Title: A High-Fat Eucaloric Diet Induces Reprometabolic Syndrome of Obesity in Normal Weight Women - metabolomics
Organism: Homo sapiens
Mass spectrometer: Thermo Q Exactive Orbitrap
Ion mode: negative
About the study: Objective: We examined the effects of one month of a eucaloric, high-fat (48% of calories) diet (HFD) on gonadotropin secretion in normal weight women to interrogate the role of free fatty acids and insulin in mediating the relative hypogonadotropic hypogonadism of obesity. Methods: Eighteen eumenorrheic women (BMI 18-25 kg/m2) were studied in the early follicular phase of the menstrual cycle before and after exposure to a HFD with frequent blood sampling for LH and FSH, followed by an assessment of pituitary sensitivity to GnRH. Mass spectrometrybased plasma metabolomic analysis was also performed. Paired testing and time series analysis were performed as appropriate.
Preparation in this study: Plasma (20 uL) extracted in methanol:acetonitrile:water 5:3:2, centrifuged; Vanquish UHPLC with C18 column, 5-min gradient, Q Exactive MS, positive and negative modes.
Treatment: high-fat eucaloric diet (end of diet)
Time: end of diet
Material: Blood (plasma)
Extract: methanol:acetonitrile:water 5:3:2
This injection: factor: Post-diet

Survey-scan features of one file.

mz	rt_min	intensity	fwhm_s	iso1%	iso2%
257.925	1.76	3.2e4	4	-	-
269.140	1.76	3.1e4	2	-	-
141.091	1.76	4.6e5	3	10	-
163.076	1.76	2.2e5	2	-	-
141.127	1.76	1.1e5	1	-	-
313.120	1.76	6.2e4	3	-	-
249.080	1.76	3.5e4	3	-	-
263.129	1.77	3.3e5	1	-	-
171.048	1.77	2.5e5	4	-	-
261.153	1.77	1.6e5	1	-	-
174.954	1.77	1.3e5	8	-	-
411.185	1.77	8.9e4	1	-	-
254.961	1.77	8.5e4	7	-	-
150.946	1.77	7.9e4	6	-	-
160.051	1.77	7.8e4	5	-	-
133.058	1.77	6.8e4	3	-	-
197.118	1.77	5.8e4	5	-	-
283.155	1.77	5.4e4	3	-	-
168.077	1.77	5.3e4	6	-	-
198.965	1.77	5.2e4	5	-	-
567.318	1.77	5.2e4	3	-	-
206.944	1.77	4.3e4	3	-	-
189.058	1.77	4.3e4	6	-	-
262.928	1.77	4.0e4	4	-	-
195.085	1.77	3.8e4	4	-	-
259.155	1.77	3.7e4	2	-	-
256.927	1.77	3.7e4	4	-	-
188.939	1.77	3.7e4	4	-	-
168.972	1.77	3.6e4	3	-	-
152.977	1.78	3.5e5	9	-	-
298.943	1.78	3.3e5	1	-	-
218.950	1.78	2.6e5	8	-	-
255.631	1.78	2.2e5	2	33	-
154.946	1.78	2.0e5	8	-	-
240.945	1.78	1.9e5	8	-	-
184.949	1.78	1.8e5	6	-	-
464.302	1.78	1.8e5	2	-	-
155.143	1.78	1.8e5	2	-	-
100.984	1.78	1.7e5	7	-	-
190.954	1.78	1.7e5	6	-	-
465.250	1.78	1.4e5	2	-	-
240.161	1.78	1.1e5	2	-	-
156.954	1.78	1.1e5	6	-	-
102.955	1.78	1.0e5	19	-	-
163.967	1.78	9.0e4	9	-	-
230.955	1.78	8.9e4	8	-	-
511.292	1.78	8.9e4	1	-	-
177.078	1.78	8.9e4	7	-	-
211.134	1.78	8.7e4	8	-	-
253.057	1.78	8.6e4	3	-	-
125.071	1.78	8.4e4	4	-	-
116.923	1.78	7.3e4	5	-	-
152.938	1.78	7.3e4	7	-	-
159.113	1.78	6.8e4	8	-	-
234.976	1.78	6.7e4	7	-	-
237.062	1.78	6.7e4	4	-	-
235.046	1.78	6.2e4	3	-	-
299.063	1.78	6.1e4	5	-	-
232.925	1.78	5.8e4	11	-	-
313.079	1.78	5.3e4	2	-	-
222.872	1.78	5.2e4	8	-	-
166.936	1.78	4.6e4	8	-	-
79.029	1.78	4.1e4	8	-	-
107.037	1.78	4.0e4	6	-	-
204.970	1.78	3.9e4	5	-	-
156.004	1.78	3.9e4	9	-	-
186.055	1.78	4.7e5	1	-	-
244.908	1.78	3.4e5	2	-	-
199.133	1.78	3.2e5	6	12	-
246.905	1.78	3.0e5	2	-	-
142.065	1.78	2.1e5	1	-	-
245.130	1.78	1.4e5	1	-	-
451.141	1.78	1.2e5	1	-	-
275.169	1.78	1.1e5	2	-	-
248.902	1.78	9.9e4	1	-	-
371.190	1.78	8.8e4	2	-	-
121.101	1.78	7.7e4	2	-	-
251.096	1.78	6.9e4	3	-	-
192.082	1.78	3.5e4	5	-	-
194.940	1.79	1.2e5	7	-	-
435.146	1.79	1.2e5	1	-	-
283.192	1.79	9.4e4	2	-	-
178.902	1.79	7.8e4	5	-	-
96.959	1.79	6.9e4	1	-	-
202.073	1.79	6.3e4	5	-	-
183.138	1.79	4.7e4	3	-	-
158.126	1.79	4.6e4	2	-	-
142.040	1.79	4.4e4	5	-	-
161.082	1.79	4.0e4	7	-	-
201.078	1.79	3.7e4	4	-	-
137.071	1.79	3.0e4	3	-	-
257.176	1.79	1.5e5	4	-	-
167.019	1.79	1.5e5	4	-	-
362.970	1.79	1.4e5	2	-	-
437.162	1.79	1.3e5	1	-	-
213.025	1.79	1.3e5	3	-	-
289.184	1.79	1.2e5	2	-	-
453.157	1.79	1.1e5	1	-	-
310.839	1.79	8.1e4	1	-	-
269.176	1.79	7.5e4	4	-	-
507.224	1.79	5.1e4	2	-	-
197.154	1.79	4.8e4	2	-	-
233.079	1.79	4.7e4	2	-	-
194.876	1.79	4.1e4	5	-	-
181.086	1.79	3.8e4	3	-	-
117.045	1.79	3.8e4	6	-	-
96.983	1.79	3.5e4	5	-	-
200.104	1.79	3.4e4	1	-	-
76.969	1.80	3.0e5	5	-	-
227.041	1.80	2.3e5	4	-	-
498.290	1.80	2.3e5	2	32	-
173.957	1.80	1.6e5	9	-	-
282.208	1.80	1.6e5	2	-	-
96.976	1.80	1.3e5	8	-	-
132.044	1.80	7.6e4	2	-	-
265.145	1.80	7.2e4	2	-	-
148.039	1.80	6.7e4	2	-	-
294.620	1.80	6.1e4	2	-	-
249.153	1.80	6.0e4	2	-	-
144.045	1.80	5.5e4	3	-	-
150.961	1.80	5.2e4	7	-	-
271.192	1.80	4.3e4	5	-	-
288.954	1.80	3.6e4	4	-	-
395.190	1.81	3.9e5	2	19	-
176.983	1.81	3.3e5	11	-	-
213.149	1.81	2.7e5	3	-	-
399.222	1.81	2.1e5	2	-	-
95.979	1.81	2.0e5	7	-	-
169.159	1.81	1.9e5	3	-	-
159.084	1.81	1.6e5	3	-	-
269.132	1.81	1.4e5	2	-	-
138.909	1.81	1.3e5	6	-	-
156.920	1.81	1.2e5	7	-	-
183.175	1.81	1.2e5	4	-	-
347.226	1.81	7.7e4	2	-	-
232.966	1.81	6.3e4	8	-	-
219.088	1.81	5.1e4	5	-	-
211.170	1.81	4.8e4	4	-	-
258.943	1.81	4.5e4	7	-	-
154.883	1.81	3.4e4	2	-	-
228.932	1.81	3.3e4	4	-	-
116.079	1.81	3.3e4	8	-	-
447.135	1.81	2.0e5	2	-	-
229.181	1.81	1.4e5	3	-	-
206.898	1.81	1.0e5	6	-	-
303.200	1.81	8.1e4	2	-	-
142.982	1.81	4.5e4	6	-	-
159.047	1.81	3.7e4	3	-	-
117.018	1.81	3.5e4	6	-	-
219.106	1.81	3.3e4	2	-	-
201.149	1.82	5.1e5	3	14	-
235.101	1.82	2.3e5	4	-	-
412.967	1.82	2.3e5	2	-	-
227.165	1.82	1.5e5	3	-	-
161.063	1.82	1.4e5	5	-	-
221.085	1.82	1.3e5	3	-	-
216.853	1.82	1.2e5	8	-	-
197.191	1.82	7.7e4	2	-	-
328.162	1.82	6.6e4	2	-	-
116.961	1.82	6.0e4	7	-	-
232.979	1.82	5.6e4	8	-	-
193.090	1.82	5.3e4	3	-	-
301.079	1.82	4.9e4	2	-	-
285.207	1.82	4.8e4	4	-	-
175.079	1.82	4.6e5	5	13	-
89.023	1.82	4.4e5	23	-	-
171.138	1.82	3.8e5	3	-	-
157.068	1.82	3.4e5	5	14	-
177.095	1.82	2.5e5	3	-	-
158.118	1.82	2.4e5	3	-	-
93.000	1.82	1.6e5	7	-	-
237.116	1.82	1.6e5	4	-	-
144.922	1.82	1.4e5	8	-	-
108.044	1.82	5.8e4	8	-	-
98.043	1.82	4.6e4	9	-	-
185.082	1.82	4.5e4	6	-	-
123.979	1.82	4.4e4	8	-	-
241.057	1.83	1.5e5	3	-	-
217.062	1.83	1.3e5	2	-	-
241.181	1.83	1.3e5	5	-	-
277.034	1.83	9.8e4	4	-	-
269.628	1.83	8.3e4	2	-	-
141.985	1.83	7.2e4	14	-	-
287.063	1.83	7.1e4	3	-	-
211.206	1.83	6.8e4	2	-	-
317.216	1.83	5.2e4	1	-	-
343.063	1.83	4.7e4	2	-	-
92.973	1.83	4.4e4	5	-	-
253.111	1.83	4.2e4	2	-	-
239.201	1.83	3.4e4	2	-	-
255.196	1.83	7.7e4	5	-	-
196.901	1.83	5.8e4	3	-	-
112.998	1.83	3.5e4	4	-	-
195.905	1.84	1.8e5	6	-	-
116.923	1.84	1.5e5	8	-	-
541.206	1.84	1.4e5	2	-	-
118.917	1.84	1.1e5	5	-	-
243.197	1.84	1.1e5	4	-	-
297.037	1.84	9.6e4	5	-	-
159.102	1.84	7.5e4	2	-	-
